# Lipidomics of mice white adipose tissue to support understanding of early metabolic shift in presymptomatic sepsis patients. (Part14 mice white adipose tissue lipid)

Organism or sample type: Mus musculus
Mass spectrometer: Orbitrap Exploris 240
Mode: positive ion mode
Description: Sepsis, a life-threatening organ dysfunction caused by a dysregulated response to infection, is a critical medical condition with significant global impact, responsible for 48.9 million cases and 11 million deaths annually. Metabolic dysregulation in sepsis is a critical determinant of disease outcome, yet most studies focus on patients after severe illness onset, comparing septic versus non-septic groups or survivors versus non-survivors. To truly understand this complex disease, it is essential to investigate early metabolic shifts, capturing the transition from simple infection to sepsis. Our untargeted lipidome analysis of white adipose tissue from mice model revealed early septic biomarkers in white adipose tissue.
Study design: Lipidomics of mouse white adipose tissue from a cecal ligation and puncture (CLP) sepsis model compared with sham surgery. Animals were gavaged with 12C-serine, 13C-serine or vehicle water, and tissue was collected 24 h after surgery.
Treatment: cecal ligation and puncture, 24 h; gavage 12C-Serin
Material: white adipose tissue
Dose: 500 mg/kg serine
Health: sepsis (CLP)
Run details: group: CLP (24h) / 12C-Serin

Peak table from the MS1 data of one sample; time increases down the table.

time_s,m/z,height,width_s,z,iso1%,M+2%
208,672.218,4.4e5,5,1,63,44
208,686.234,3.7e5,4,-,-,-
208,651.102,3.6e5,4,1,65,49
208,687.236,2.7e5,4,-,-,-
208,612.166,2.3e5,5,-,-,-
208,688.234,2.0e5,4,1,30,-
208,523.095,1.7e5,3,1,42,-
209,658.204,8.7e5,5,1,60,44
209,635.128,5.6e5,4,1,53,37
210,694.400,3.0e5,4,1,45,-
210,435.347,7.8e5,5,1,25,-
210,337.274,6.0e5,4,1,17,-
210,453.358,3.0e5,4,-,-,-
211,491.313,2.0e6,3,1,31,8
211,498.416,6.2e5,4,1,31,-
211,512.434,3.3e5,3,1,36,-
212,778.213,2.1e5,3,1,68,51
212,512.467,1.9e5,5,1,36,-
212,690.140,3.2e5,3,1,61,40
212,746.204,2.8e5,3,1,57,47
214,546.407,1.2e6,3,1,38,11
214,473.318,7.5e5,3,1,30,-
214,518.374,2.1e5,5,1,44,-
215,559.074,2.5e5,4,1,42,33
215,225.043,2.0e5,5,-,-,-
216,566.176,1.6e6,4,1,44,35
216,368.425,1.2e6,5,1,25,-
216,299.062,9.4e5,5,-,-,-
216,580.192,3.7e5,4,1,48,-
216,503.107,3.0e5,4,1,40,24
216,321.279,2.2e5,3,-,-,-
216,300.061,1.9e5,5,-,-,-
216,281.051,2.5e5,5,-,-,-
216,759.230,1.7e5,16,-,-,-
218,362.298,1.9e6,4,2,48,-
218,355.070,5.2e5,4,1,25,17
218,478.178,4.1e5,4,1,47,32
222,459.302,1.1e6,5,1,38,-
222,518.376,4.9e5,3,-,-,-
223,504.360,1.2e6,3,1,30,-
223,476.329,1.1e6,3,1,29,-
223,481.284,2.4e5,3,-,-,-
223,546.407,1.8e5,3,-,-,-
224,224.128,9.2e5,36,-,-,-
225,719.228,5.8e5,5,-,-,-
226,729.225,2.2e6,5,-,-,-
226,463.131,2.0e6,5,1,47,-
226,359.029,1.7e6,3,-,-,-
226,268.978,1.1e6,3,-,-,-
226,225.043,1.7e6,5,-,-,-
226,520.140,1.1e6,4,-,-,-
226,631.192,9.0e5,7,-,-,-
226,746.223,6.6e5,5,-,-,-
227,299.062,1.9e6,5,-,-,-
227,519.139,1.3e6,5,-,-,-
227,360.362,6.8e5,11,-,-,-
227,224.063,6.7e5,4,-,-,-
228,240.097,9.1e5,6,-,-,-
228,656.226,1.3e6,3,1,53,51
228,521.118,6.6e5,4,-,-,-
229,630.193,1.2e6,7,-,-,-
229,288.922,2.8e5,19,-,-,-
230,538.145,1.8e5,5,-,-,-
230,523.116,1.7e5,3,-,-,-
230,389.397,3.2e5,56,-,-,-
230,759.569,2.1e5,7,-,-,-
230,468.389,1.9e5,56,-,-,-
232,572.422,2.7e5,6,-,-,-
233,354.409,1.1e6,5,1,28,-
236,774.563,2.0e5,5,-,-,-
238,675.676,1.4e6,3,1,58,13
238,360.324,4.5e5,3,1,26,-
238,688.161,2.3e6,5,1,59,47
240,483.407,2.5e5,3,-,-,-
241,409.310,8.7e5,5,-,-,-
241,468.371,3.2e5,3,1,41,-
242,448.274,4.2e5,5,1,34,-
242,432.300,1.4e6,5,1,30,5
243,282.905,2.3e5,56,-,-,-
244,669.155,1.0e6,5,1,60,45
244,214.918,7.7e5,4,-,-,-
244,534.223,7.0e5,4,1,29,-
244,371.240,6.4e5,9,-,-,-
244,439.274,6.0e5,5,1,27,-
244,772.489,5.6e5,3,1,44,-
244,822.147,5.6e5,5,1,69,64
244,758.437,4.7e5,3,1,62,-
244,996.703,3.3e5,3,1,64,23
244,760.255,3.2e5,4,1,71,56
244,232.928,3.1e5,4,-,-,-
244,255.944,2.8e5,4,-,-,-
244,569.381,2.7e5,5,1,30,-
244,458.306,2.6e5,5,1,31,-
244,295.957,2.5e5,4,-,-,-
244,766.471,2.4e5,4,1,53,-
244,521.171,2.3e5,4,-,-,-
244,331.248,2.3e5,5,-,-,-
244,564.426,2.2e5,3,-,-,-
244,800.580,2.2e5,4,1,49,-
244,453.184,2.1e5,3,-,-,-
